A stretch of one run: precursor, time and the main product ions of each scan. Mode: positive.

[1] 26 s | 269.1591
strong (>30%): 137.045
medium (5-30%): 93.042 110.032 110.069 119.033 138.046
weak (<5%): 86.095

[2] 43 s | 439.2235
strong (>30%): 110.070 215.138 227.102 354.171
medium (5-30%): 129.103 141.099 171.111 209.102 235.119 354.670 356.142 396.150 404.728 424.152

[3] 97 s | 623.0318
strong (>30%): 193.970 264.931 282.105 306.071 326.107 393.957 395.968 475.981 486.805 505.975 526.017 540.013 541.004 542.016

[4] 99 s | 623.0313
strong (>30%): 188.070 227.072 244.088 310.948 312.922 331.007 356.198 430.935 458.094 465.102 476.009 540.010 558.017 623.040

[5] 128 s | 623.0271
strong (>30%): 256.886 284.989 290.932 299.145 331.950 370.130 425.071 428.525 432.721 432.851 477.988 512.083 540.017 623.025

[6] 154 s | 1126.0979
strong (>30%): 205.097 922.010
medium (5-30%): 132.107 144.078 186.089 188.068 189.074 205.048 206.096 275.108 411.220 486.189 504.223 743.115

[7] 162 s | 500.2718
strong (>30%): 240.136 369.175 498.302 500.268
medium (5-30%): 129.100 130.107 152.053 229.152 230.115 256.130 286.149 313.189 399.240 420.229

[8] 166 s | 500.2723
strong (>30%): 240.133 498.295 500.271
medium (5-30%): 129.102 132.102 215.142 243.132 268.142 273.155 300.156 317.186 369.177 384.227 387.189

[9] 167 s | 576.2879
strong (>30%): 576.283
medium (5-30%): 86.098 201.090 229.151 244.096 320.185 348.169 349.162 372.159 457.203 471.734 567.781 574.263 574.327

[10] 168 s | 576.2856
strong (>30%): 576.285
medium (5-30%): 86.096 155.079 187.069 215.140 217.079 228.171 336.130 345.151 348.166 440.532 574.272 574.314 574.367

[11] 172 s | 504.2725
strong (>30%): 120.080 129.102 187.071 189.120 197.127 215.141 240.130 241.135 243.135 244.091 245.077 374.124 501.273 504.272

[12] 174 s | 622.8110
strong (>30%): 203.102
medium (5-30%): 204.110 231.097 441.170 442.186 458.191 464.721 465.220 465.723 507.262 507.771 620.297 621.294 622.816

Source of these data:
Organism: Homo sapiens
Mass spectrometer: maXis
Method: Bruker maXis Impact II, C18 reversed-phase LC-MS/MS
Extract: ethyl acetate and methanol
Material: sputum
Clinical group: cystic fibrosis
Data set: Longitudinal CF Sputum Samples
Repository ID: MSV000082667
